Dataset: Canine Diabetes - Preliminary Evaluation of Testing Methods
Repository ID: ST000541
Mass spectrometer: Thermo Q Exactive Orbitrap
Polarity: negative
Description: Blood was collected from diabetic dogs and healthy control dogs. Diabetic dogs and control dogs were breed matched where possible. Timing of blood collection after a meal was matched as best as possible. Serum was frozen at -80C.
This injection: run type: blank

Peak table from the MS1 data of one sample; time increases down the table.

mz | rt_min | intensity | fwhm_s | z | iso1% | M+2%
131.035 | 0.73 | 2.3e4 | 3 | - | - | -
213.018 | 0.74 | 1.1e5 | 3 | - | - | -
223.849 | 0.74 | 1.1e5 | 2 | - | - | -
221.852 | 0.74 | 1.1e5 | 2 | - | - | -
136.910 | 0.74 | 7.7e4 | 3 | - | - | -
142.991 | 0.74 | 6.7e4 | 2 | - | - | -
229.882 | 0.74 | 4.5e4 | 2 | - | - | -
205.840 | 0.74 | 4.4e4 | 5 | - | - | -
120.016 | 0.74 | 3.4e4 | 2 | - | - | -
177.845 | 0.74 | 3.0e4 | 2 | - | - | -
159.993 | 0.74 | 2.7e4 | 3 | - | - | -
118.952 | 0.74 | 2.4e4 | 3 | - | - | -
289.019 | 0.74 | 1.2e5 | 2 | - | - | -
230.976 | 0.74 | 1.1e5 | 2 | - | - | -
139.998 | 0.74 | 9.5e4 | 2 | - | - | -
186.969 | 0.74 | 9.3e4 | 1 | - | - | -
131.013 | 0.74 | 8.1e4 | 2 | - | - | -
213.853 | 0.74 | 5.9e4 | 2 | - | - | -
249.001 | 0.74 | 5.9e4 | 2 | - | - | -
248.005 | 0.74 | 5.9e4 | 2 | - | - | -
248.987 | 0.74 | 5.8e4 | 2 | - | - | -
232.914 | 0.74 | 5.2e4 | 5 | - | - | -
158.991 | 0.74 | 4.8e4 | 2 | - | - | -
216.012 | 0.74 | 4.7e4 | 2 | - | - | -
158.847 | 0.74 | 4.6e4 | 3 | - | - | -
233.012 | 0.74 | 4.4e4 | 3 | - | - | -
200.009 | 0.74 | 4.4e4 | 2 | - | - | -
229.980 | 0.74 | 4.2e4 | 2 | - | - | -
185.973 | 0.74 | 4.1e4 | 2 | - | - | -
181.838 | 0.74 | 3.4e4 | 2 | - | - | -
290.861 | 0.74 | 3.4e4 | 2 | - | - | -
220.012 | 0.74 | 3.2e4 | 2 | - | - | -
218.976 | 0.74 | 3.2e4 | 2 | - | - | -
225.846 | 0.74 | 3.2e4 | 2 | - | - | -
220.855 | 0.74 | 3.1e4 | 2 | - | - | -
212.997 | 0.74 | 3.1e4 | 2 | - | - | -
222.852 | 0.74 | 3.1e4 | 2 | - | - | -
153.015 | 0.74 | 2.9e4 | 2 | - | - | -
307.042 | 0.74 | 2.8e4 | 2 | - | - | -
206.984 | 0.74 | 2.6e4 | 4 | - | - | -
107.013 | 0.74 | 2.4e4 | 1 | - | - | -
251.827 | 0.74 | 2.4e4 | 1 | - | - | -
215.017 | 0.74 | 2.3e4 | 1 | - | - | -
172.006 | 0.75 | 1.2e5 | 3 | - | - | -
235.005 | 0.75 | 1.1e5 | 2 | - | - | -
160.990 | 0.75 | 1.1e5 | 3 | - | - | -
125.873 | 0.75 | 1.1e5 | 2 | - | - | -
274.983 | 0.75 | 1.0e5 | 2 | 1 | 10 | -
179.014 | 0.75 | 9.2e4 | 2 | - | - | -
174.986 | 0.75 | 9.2e4 | 3 | - | - | -
218.031 | 0.75 | 9.1e4 | 2 | - | - | -
273.987 | 0.75 | 8.4e4 | 2 | - | - | -
178.018 | 0.75 | 7.9e4 | 2 | - | - | -
196.985 | 0.75 | 7.4e4 | 3 | - | - | -
263.034 | 0.75 | 7.2e4 | 2 | - | - | -
249.020 | 0.75 | 6.9e4 | 1 | - | - | -
248.024 | 0.75 | 6.7e4 | 1 | - | - | -
127.870 | 0.75 | 6.5e4 | 2 | - | - | -
159.009 | 0.75 | 6.2e4 | 1 | - | - | -
215.850 | 0.75 | 5.7e4 | 1 | - | - | -
175.009 | 0.75 | 5.7e4 | 2 | - | - | -
217.035 | 0.75 | 5.3e4 | 1 | - | - | -
258.021 | 0.75 | 5.1e4 | 2 | 1 | 17 | -
130.017 | 0.75 | 5.0e4 | 1 | - | - | -
173.990 | 0.75 | 4.7e4 | 3 | - | - | -
244.016 | 0.75 | 4.7e4 | 2 | - | - | -
257.025 | 0.75 | 4.4e4 | 2 | - | - | -
220.028 | 0.75 | 4.4e4 | 1 | - | - | -
109.008 | 0.75 | 4.0e4 | 2 | - | - | -
158.012 | 0.75 | 3.8e4 | 1 | - | - | -
221.025 | 0.75 | 3.7e4 | 2 | - | - | -
231.879 | 0.75 | 3.6e4 | 2 | - | - | -
221.009 | 0.75 | 3.6e4 | 2 | - | - | -
222.025 | 0.75 | 3.5e4 | 1 | - | - | -
174.024 | 0.75 | 3.2e4 | 1 | - | - | -
184.006 | 0.75 | 3.2e4 | 3 | - | - | -
103.024 | 0.75 | 2.9e4 | 3 | - | - | -
247.990 | 0.75 | 2.8e4 | 2 | - | - | -
279.012 | 0.75 | 2.8e4 | 2 | - | - | -
223.021 | 0.75 | 2.8e4 | 1 | - | - | -
137.006 | 0.75 | 2.7e4 | 2 | - | - | -
166.833 | 0.75 | 2.6e4 | 3 | - | - | -
155.014 | 0.75 | 2.6e4 | 2 | - | - | -
243.990 | 0.75 | 2.5e4 | 3 | - | - | -
291.856 | 0.75 | 2.5e4 | 1 | - | - | -
262.038 | 0.75 | 1.0e5 | 2 | - | - | -
219.027 | 0.75 | 8.0e4 | 2 | - | - | -
218.993 | 0.75 | 6.9e4 | 3 | - | - | -
261.041 | 0.75 | 6.4e4 | 2 | - | - | -
306.045 | 0.75 | 4.2e4 | 2 | - | - | -
194.989 | 0.75 | 3.7e4 | 3 | - | - | -
305.049 | 0.75 | 3.7e4 | 1 | - | - | -
288.023 | 0.75 | 3.6e4 | 1 | - | - | -
172.990 | 0.75 | 3.5e4 | 3 | - | - | -
157.863 | 0.75 | 2.9e4 | 2 | - | - | -
126.000 | 0.75 | 2.8e4 | 3 | - | - | -
168.990 | 0.75 | 2.8e4 | 2 | - | - | -
171.009 | 0.75 | 2.6e4 | 3 | - | - | -
129.020 | 0.75 | 2.6e4 | 2 | - | - | -
157.995 | 0.75 | 2.5e4 | 2 | - | - | -
